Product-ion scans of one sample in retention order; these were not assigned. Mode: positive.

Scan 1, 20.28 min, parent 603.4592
51.9347  2.4
55.0203  2.7
82.8955  2.8
175.9814  3.2
291.1936  27.9
292.1978  4.2
293.2092  3.7
347.2194  7.1
494.5022  3.4
530.3705  3.3
603.4582  100.0

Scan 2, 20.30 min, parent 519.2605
85.0227  5.8
104.1074  14.7
114.0199  7.1
284.7368  6.8
491.4192  8.1
494.2509  6.6
519.2604  100.0

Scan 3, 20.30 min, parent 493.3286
54.9236  3.6
92.1075  9.0
109.1011  4.9
195.0025  7.0
363.1721  52.4
364.1743  7.8
419.2336  18.2
420.2388  6.0
493.3269  100.0

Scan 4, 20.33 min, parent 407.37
89.0603  10.8
119.0857  2.8
133.0858  3.3
143.8300  2.1
195.0912  3.7
195.1226  18.1
212.1180  100.0
213.1211  19.7
309.2560  2.9
313.1444  10.7
375.3988  2.5
407.3654  18.6

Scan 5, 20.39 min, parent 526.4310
71.0862  2.7
87.0445  2.2
89.0602  93.8
107.0707  2.2
133.0859  100.0
134.0895  6.5
177.1119  29.2
239.1481  5.2
283.1760  5.9
327.2007  26.7
328.2056  4.7

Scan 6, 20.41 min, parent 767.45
109.1018  6.4
190.0049  3.6
194.2245  3.6
201.0636  3.5
367.9179  3.7
577.5178  100.0
578.5215  57.2
579.3865  4.2
579.5241  7.9
679.3943  24.8
680.3997  5.3
767.4489  5.4

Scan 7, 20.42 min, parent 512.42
73.0857  10.2
89.0601  76.6
133.0855  100.0
177.1119  22.8
278.1687  11.6
327.2017  18.6
387.3173  12.2
453.2482  13.1

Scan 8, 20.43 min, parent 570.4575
87.0446  2.1
89.0602  99.5
90.0635  2.9
107.0703  2.0
133.0859  100.0
134.0894  2.6
177.1119  31.1
221.1378  2.4
289.8455  2.2
327.1994  2.5
371.2258  15.1

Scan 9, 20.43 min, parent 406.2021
195.0916  2.0
212.1180  100.0
213.1215  14.9
309.2566  2.2
313.1438  9.1
406.2031  24.5

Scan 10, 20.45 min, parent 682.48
115.0867  7.2
130.1690  5.3
334.2354  4.9
483.1275  4.0
495.7039  4.1
527.3116  8.4
528.3163  4.8
603.3798  20.5
604.3764  5.4
646.5005  100.0
647.5049  38.9
663.4061  7.8

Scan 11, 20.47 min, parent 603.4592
74.9048  3.4
92.1066  12.3
138.0911  6.2
142.8157  4.1
164.8956  3.7
170.8053  4.9
209.0076  3.6
229.1275  4.1
291.1935  28.1
347.2180  15.7
351.9963  3.8
361.3405  4.0
603.4594  100.0

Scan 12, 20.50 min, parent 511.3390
54.0483  2.1
54.9693  2.2
89.0602  17.9
133.0858  17.4
177.1123  3.8
265.1848  3.0
511.3376  100.0

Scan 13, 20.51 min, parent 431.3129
67.9668  3.7
69.0707  4.4
90.9772  6.7
158.9642  17.0
226.9503  4.4
318.1133  4.6
431.3120  100.0

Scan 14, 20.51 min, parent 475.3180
89.0597  7.8
92.1063  13.0
133.0859  8.8
363.1734  11.2
475.3172  100.0

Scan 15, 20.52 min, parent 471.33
74.0980  4.5
85.0290  6.6
270.2430  8.0
299.2575  20.6
390.2308  5.5
440.4112  43.8
471.3281  100.0

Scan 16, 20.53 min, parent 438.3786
71.0863  3.6
89.0602  89.0
90.0635  3.4
107.0704  4.5
133.0859  100.0
134.0894  5.3
151.0960  9.9
177.1120  17.6
195.1225  7.0
239.1485  70.9
240.1513  7.7

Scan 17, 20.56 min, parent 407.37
89.0601  7.3
133.0859  6.5
195.0916  3.5
195.1231  17.7
212.1180  100.0
213.1209  17.4
313.1441  8.0
314.1482  3.2
407.3664  13.6

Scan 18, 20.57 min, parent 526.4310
89.0602  95.0
92.1062  4.0
102.1154  2.6
133.0859  100.0
159.0967  3.0
177.1120  27.2
221.1399  2.7
247.2507  2.8
327.2007  28.1

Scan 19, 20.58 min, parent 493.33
196.7985  5.3
337.7247  6.1
363.1701  8.6
493.3284  100.0

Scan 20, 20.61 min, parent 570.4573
65.0791  3.6
89.0601  100.0
133.0856  84.3
177.1119  26.9
243.7702  3.6
308.1863  3.8
371.2247  6.6
487.2396  4.2

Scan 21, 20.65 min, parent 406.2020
195.0913  3.0
212.1178  100.0
213.1211  14.0
313.1434  5.3
406.2020  23.0

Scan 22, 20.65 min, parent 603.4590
66.9827  5.0
138.0913  10.8
139.9071  4.7
291.1934  23.0
293.6815  7.8
347.2197  8.0
358.2764  6.0
557.2199  7.1
603.4589  100.0

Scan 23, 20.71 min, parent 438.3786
71.0865  6.0
83.9422  3.6
89.0602  100.0
90.0637  3.9
112.9240  3.3
133.0858  90.5
134.0895  3.5
151.0964  5.1
177.1125  17.2
195.1234  3.7
237.1474  3.5
239.1487  69.9
240.1521  4.5
383.3098  3.8

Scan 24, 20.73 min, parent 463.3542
55.9968  5.4
74.0968  12.7
79.8803  6.3
85.0427  6.4
92.0201  6.2
238.8143  6.9
270.9802  7.5
403.2866  7.9
415.1558  8.2
463.3572  100.0

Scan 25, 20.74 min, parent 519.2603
52.0539  5.5
90.9472  5.3
92.0994  11.8
104.1074  8.7
120.0026  5.4
128.1273  5.2
132.0226  5.8
177.8133  5.6
310.3855  6.2
434.9593  6.5
459.2431  7.3
519.2584  100.0

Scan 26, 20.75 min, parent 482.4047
71.0864  5.0
85.1020  4.5
89.0602  100.0
91.8624  3.6
92.1000  8.6
133.0858  99.7
177.1115  29.1
195.1224  3.9
208.7719  3.9
260.9621  4.1
283.1750  52.9
284.1789  6.3
320.9251  5.1
415.2802  21.9

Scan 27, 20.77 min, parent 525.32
89.0601  83.3
92.0995  11.6
93.8843  4.6
108.0874  4.5
110.0117  4.6
120.9028  4.5
133.0856  100.0
177.1117  25.1
239.1487  7.9
294.7858  5.4
300.1324  5.4
327.2007  54.5
464.1868  5.4
525.3150  44.0

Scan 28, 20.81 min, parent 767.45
109.1014  17.8
166.1662  4.7
265.2513  4.9
278.9697  4.5
281.7520  4.4
378.2242  5.6
555.6733  5.4
577.5190  100.0
578.5205  49.3
579.5302  16.0
679.3981  39.8
680.3982  18.5
685.6768  4.5
767.4537  24.0

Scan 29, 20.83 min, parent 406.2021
94.0655  3.2
119.0607  3.1
195.0917  3.5
212.1179  100.0
213.1210  14.5
313.1436  7.0
406.2022  24.5

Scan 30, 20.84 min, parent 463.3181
50.0335  30.9
66.9825  34.9
92.1068  100.0
105.9880  38.8
107.9671  48.5
113.0270  37.7
123.0806  49.8
151.1902  37.4
161.9338  41.7
323.9211  41.7
327.0939  45.1
401.4566  44.1

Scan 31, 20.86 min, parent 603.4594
51.0563  2.2
97.1209  2.7
138.0491  2.7
159.1423  2.8
291.1925  19.3
347.2187  13.5
448.1566  3.0
573.7228  3.2
603.4585  100.0

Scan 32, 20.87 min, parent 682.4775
81.8779  5.2
92.1066  15.9
202.0979  6.2
256.8542  8.4
299.2779  7.5
334.2348  13.9
646.4999  100.0
647.5073  49.2

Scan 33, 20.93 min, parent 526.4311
57.0707  4.8
85.1023  3.5
89.0602  100.0
90.0636  4.9
92.1062  8.2
133.0859  90.8
177.1118  27.4
204.0570  4.2
327.2010  10.2
376.3324  5.4
457.3277  4.0

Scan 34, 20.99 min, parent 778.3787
69.0708  3.3
92.0984  3.5
105.0337  12.9
123.0445  2.0
191.1063  100.0
192.1102  11.0
237.9592  2.0
356.0717  2.3
405.2262  40.5
406.2318  8.5
665.2980  2.1

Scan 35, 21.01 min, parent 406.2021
94.0655  2.4
195.0922  4.0
212.1179  100.0
213.1214  12.0
313.1442  8.3
406.2020  24.9

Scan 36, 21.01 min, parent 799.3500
123.0437  2.5
191.1064  100.0
192.1100  13.1
425.1949  42.3
426.1968  17.3

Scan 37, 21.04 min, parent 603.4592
65.0541  1.9
68.9812  2.0
291.1922  31.5
292.1960  4.3
347.2196  13.3
394.0659  2.6
443.5081  2.5
452.7456  2.7
549.8801  2.9
553.9958  2.3
603.4587  100.0

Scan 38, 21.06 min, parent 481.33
80.0111  3.9
83.1143  3.9
86.9947  3.9
89.0602  88.3
92.0988  10.2
133.0857  94.3
177.1123  41.0
248.8128  4.9
283.1743  82.3
390.8254  4.7
477.1213  5.3
481.3252  100.0

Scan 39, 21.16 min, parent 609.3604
50.0041  5.3
53.9130  4.6
133.9894  5.8
141.0680  5.5
156.9850  6.8
197.0804  11.0
201.8604  5.6
353.1201  12.5
463.3024  35.3
507.9199  6.5
609.3588  100.0

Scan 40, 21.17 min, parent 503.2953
92.1000  9.1
107.9670  6.1
191.0292  32.0
294.8647  5.5
301.2112  6.3
375.2465  10.0
378.1624  5.5
463.3173  21.1
503.2937  100.0

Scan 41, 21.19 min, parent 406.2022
195.0915  4.8
212.1180  100.0
213.1214  14.0
313.1458  7.2
406.2029  23.0

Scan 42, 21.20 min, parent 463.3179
306.0685  7.0
409.8454  10.1
445.3074  10.7
463.3227  100.0

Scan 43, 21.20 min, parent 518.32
92.1064  6.1
104.1072  100.0
118.1210  6.1
146.9799  7.0
179.0952  6.5
195.0021  11.8
294.0493  6.1
311.7784  5.6
313.2720  6.3
389.9990  7.4
459.2442  59.0
460.2433  7.4
477.3315  7.5
518.3177  23.9

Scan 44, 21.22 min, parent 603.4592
185.0812  3.3
291.1934  25.5
313.2729  2.8
347.2172  14.7
441.3195  9.4
466.0004  2.1
603.4581  100.0

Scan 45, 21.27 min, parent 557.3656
64.9596  4.2
87.0924  4.7
89.0600  13.0
92.1067  14.2
132.0658  6.1
133.0862  12.9
142.9040  5.4
163.9262  5.6
300.3701  5.5
355.2832  6.4
557.3649  100.0

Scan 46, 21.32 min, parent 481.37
89.0602  70.2
104.1414  5.1
133.0858  77.8
159.1422  5.6
167.7907  5.6
177.1115  36.6
283.1751  100.0
327.2860  5.9
341.6575  5.7
383.2566  6.6
424.3758  9.4
481.3678  33.6

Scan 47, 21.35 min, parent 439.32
63.9159  5.2
89.0601  80.1
92.1068  12.7
124.9073  6.2
133.0858  84.5
134.0894  6.3
151.0965  6.9
177.1121  11.0
239.1483  100.0
240.1507  11.4
277.3125  6.0
279.6960  6.2
439.3184  54.9

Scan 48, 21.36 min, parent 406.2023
195.0913  5.6
212.1180  100.0
213.1211  14.0
313.1442  6.3
406.2022  24.4

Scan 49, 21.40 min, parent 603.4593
234.8466  4.5
291.1920  33.4
347.2216  13.8
465.6588  3.6
498.2151  4.0
603.4596  100.0

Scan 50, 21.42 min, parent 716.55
133.0858  28.2
274.2899  6.0
322.6755  6.4
511.5281  8.0
575.5023  100.0
576.5053  29.1

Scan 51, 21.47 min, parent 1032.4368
95.9034  5.3
105.0339  24.1
167.8279  5.6
191.1063  84.9
235.0961  11.9
294.1448  5.7
303.1584  8.0
345.8345  5.3
357.1327  33.9
425.1951  100.0
426.1978  24.6
659.2892  8.5
725.9308  6.8

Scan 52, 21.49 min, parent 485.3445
85.0291  14.7
92.1064  8.1
155.8024  3.0
313.2740  14.6
460.4216  2.9
485.3434  100.0

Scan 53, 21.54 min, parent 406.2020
94.0655  2.1
195.0920  3.3
212.1180  100.0
213.1213  13.3
313.1434  7.5
406.2020  23.9

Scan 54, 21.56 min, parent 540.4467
71.0864  6.9
89.0601  100.0
133.0858  83.8
167.0798  7.4
177.1121  23.6
239.7911  6.2
327.2005  26.6
471.1437  7.8
526.4781  7.8

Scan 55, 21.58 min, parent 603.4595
92.0997  13.6
187.9966  4.5
291.1923  19.7
292.1962  4.5
293.2073  5.2
299.7192  4.8
347.2201  9.1
348.2206  5.2
603.4585  100.0

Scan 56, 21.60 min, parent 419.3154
57.0706  29.0
71.0862  84.9
80.9483  5.6
85.1016  47.7
107.9668  4.6
139.1294  4.7
149.0232  100.0
197.9206  4.8
279.8441  4.6
356.3987  5.6

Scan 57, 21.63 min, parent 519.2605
51.0006  5.6
100.1205  5.6
104.1073  23.4
519.2603  100.0

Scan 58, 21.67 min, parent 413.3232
61.9276  2.0
92.1063  5.0
109.1014  2.3
173.0959  5.1
175.1125  3.9
205.1220  13.9
381.3149  13.6
382.3169  5.2
413.3241  100.0

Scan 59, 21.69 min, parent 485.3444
85.0290  35.1
92.1059  10.1
93.8905  4.9
97.1022  4.8
109.1007  5.3
206.8946  4.5
313.2728  28.0
361.9294  5.6
478.2745  5.7
485.3399  100.0

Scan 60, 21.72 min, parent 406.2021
195.0918  4.4
212.1179  100.0
213.1213  14.7
279.1740  2.1
313.1435  8.8
389.3202  5.9
406.2030  25.1

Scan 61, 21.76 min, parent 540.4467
89.0602  94.1
129.9134  3.9
133.0858  100.0
177.1118  24.6
327.2013  19.9

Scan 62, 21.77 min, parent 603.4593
52.8984  2.1
111.0263  2.2
170.0508  2.9
265.8497  2.7
291.1930  24.5
292.1949  3.2
313.2739  3.0
347.2183  10.2
392.0377  2.9
480.9559  2.8
603.4578  100.0

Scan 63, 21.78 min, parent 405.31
92.0999  2.2
212.1179  100.0
279.1734  19.2
280.1780  5.3
281.1901  2.1
313.1445  6.7
405.3125  17.7

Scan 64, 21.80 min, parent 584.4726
89.0601  91.5
133.0857  100.0
177.1121  31.7
196.7984  5.3
531.8561  5.9

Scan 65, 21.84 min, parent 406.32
69.0705  2.2
212.1179  100.0
213.1213  13.3
261.1631  2.2
279.1733  24.6
280.1794  10.0
281.1884  3.9
313.1441  6.5
406.3162  10.3

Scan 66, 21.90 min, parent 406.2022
195.0915  3.8
212.1180  100.0
213.1213  14.2
279.1731  7.2
280.1800  3.5
313.1442  8.0
406.2016  23.1

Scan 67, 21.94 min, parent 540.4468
86.8964  2.9
89.0601  100.0
90.0633  3.6
131.0693  3.2
133.0858  95.0
144.0360  2.7
177.1121  24.5
327.2000  24.8

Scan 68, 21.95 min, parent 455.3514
71.0866  2.8
83.0861  3.9
85.1018  2.9
111.1170  2.6
133.0859  3.6
155.1071  3.9
279.1702  2.5
313.2906  3.2
317.2490  3.2
395.3323  11.9
396.3354  3.3
419.3310  3.6
437.3434  10.3
455.3516  100.0

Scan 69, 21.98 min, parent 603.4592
50.9323  2.4
84.9798  3.0
96.8845  2.5
161.9689  2.7
182.1266  2.4
231.1642  3.0
291.1915  28.2
292.1957  4.2
347.2182  12.9
507.5138  3.6
552.0223  3.3
603.4589  100.0

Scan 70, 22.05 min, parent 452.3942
73.0294  20.1
80.9485  3.9
89.0602  100.0
107.0705  4.8
117.9741  3.5
133.0858  97.1
151.0968  4.6
177.1127  23.5
195.1229  4.3
239.1487  76.0
240.1524  4.6
263.0124  4.1

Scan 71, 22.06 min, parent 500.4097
89.0598  4.3
133.0860  5.2
257.1181  4.5
315.2292  5.5
430.2155  4.0
455.2895  4.6
455.3515  100.0
456.3553  31.4

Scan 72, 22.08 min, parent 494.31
73.0292  66.9
112.1498  42.6
132.0307  52.4
174.0414  51.3
229.1221  46.9
253.2330  54.0
276.2061  56.6
364.1765  100.0
420.2395  69.1
468.9693  60.2
494.3102  91.2

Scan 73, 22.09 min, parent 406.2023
92.1071  2.3
195.0919  4.3
212.1179  100.0
213.1209  12.4
313.1433  6.8
406.2025  25.3

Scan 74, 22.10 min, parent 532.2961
73.0290  100.0
89.0600  27.9
133.0860  21.7
205.1055  7.0

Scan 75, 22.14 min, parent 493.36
69.0012  5.3
195.0022  6.3
363.1698  26.7
364.1757  9.6
419.2345  9.7
461.3420  6.8
493.3662  100.0

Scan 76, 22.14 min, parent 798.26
191.1063  75.9
192.1092  5.1
235.0969  5.1
287.9160  3.5
357.1322  18.3
425.1949  100.0
426.1985  17.3
455.8572  4.0
565.7087  5.5
741.5354  5.2

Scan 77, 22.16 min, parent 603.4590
92.0995  7.4
291.1924  35.4
347.2190  15.8
383.4305  4.4
603.4580  100.0

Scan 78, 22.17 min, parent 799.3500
191.1063  87.5
192.1098  15.4
235.0952  4.6
275.0502  2.3
357.1328  12.7
425.1948  100.0
426.1983  39.9
427.2006  2.6

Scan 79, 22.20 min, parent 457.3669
81.0704  4.2
95.0857  8.3
105.0702  4.5
119.0855  3.7
123.1163  6.2
131.0852  16.8
151.1116  33.9
225.1631  8.9
243.1741  37.6
244.1765  4.0
261.1847  100.0
262.1884  20.5
317.2830  3.9
439.3547  6.9

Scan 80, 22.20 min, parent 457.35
109.1014  2.1
123.1169  1.6
131.0856  4.4
151.1116  9.8
225.1637  1.8
243.1737  16.0
261.1845  62.4
262.1888  8.6
439.3527  3.7
457.3494  100.0

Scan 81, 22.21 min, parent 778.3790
66.9796  4.5
69.0705  4.4
105.0338  9.3
163.8705  5.3
191.1065  100.0
192.1103  10.6
206.7850  4.9
235.0961  6.9
357.1340  7.3
425.1960  76.0
426.2001  10.1
474.7475  4.9
745.8357  6.6

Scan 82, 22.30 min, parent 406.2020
119.0855  2.0
195.0914  4.4
212.1180  100.0
213.1217  13.4
313.1439  9.9
406.2028  23.6

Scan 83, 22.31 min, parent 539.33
89.0602  30.9
124.0322  3.3
133.0855  46.9
177.1125  6.4
184.0735  3.1
327.2004  24.7
539.3339  100.0

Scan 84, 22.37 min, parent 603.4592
58.0061  1.5
65.0028  1.9
83.0861  2.2
92.0994  3.2
174.9894  2.0
214.1734  2.0
236.8159  1.8
291.1926  28.6
347.2191  16.1
348.2261  2.2
603.4587  100.0

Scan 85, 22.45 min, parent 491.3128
104.1141  6.3
116.9685  6.5
150.8899  6.3
304.3330  6.6
363.1719  37.7
395.8034  7.0
419.2361  7.7
457.4772  6.8
491.3123  100.0

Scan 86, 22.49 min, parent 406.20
92.0987  2.2
163.1479  8.0
195.0909  2.8
212.1179  100.0
213.1216  14.7
283.2055  2.6
313.1451  6.3
389.3192  2.8
406.2021  49.3

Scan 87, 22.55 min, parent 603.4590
92.0993  4.1
139.8784  3.6
257.2420  3.4
284.9947  3.4
291.1933  24.7
310.9817  3.0
347.2189  7.0
361.2461  4.1
603.4581  100.0

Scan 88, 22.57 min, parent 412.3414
65.0342  46.2
80.9485  81.7
92.1010  92.6
156.1363  60.5
173.0960  100.0
184.8885  71.4
278.3060  55.6
323.7844  62.8

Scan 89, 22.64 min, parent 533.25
89.0603  20.3
92.1064  5.5
133.0857  24.6
177.1123  12.1
205.1073  3.8
246.9848  3.1
273.1406  3.4
314.0491  3.4
343.8172  2.8
395.7763  3.7
493.3262  24.4
515.2442  34.8
516.2467  15.6
533.2543  100.0

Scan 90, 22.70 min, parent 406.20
212.1180  100.0
213.1211  13.3
313.1449  9.6
406.2025  47.0

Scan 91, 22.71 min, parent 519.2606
104.1079  14.6
167.8914  2.9
179.1035  3.1
189.8113  2.9
195.0032  4.1
260.9922  3.1
457.3188  3.2
465.7889  3.5
479.3506  13.0
519.2598  100.0

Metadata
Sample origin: Theonella swinhoei
Acquired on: Q Exactive
Preparation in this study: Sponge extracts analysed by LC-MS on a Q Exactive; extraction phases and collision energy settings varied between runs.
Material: sponge tissue
Study: Theonella swinhoei (white chemotype)
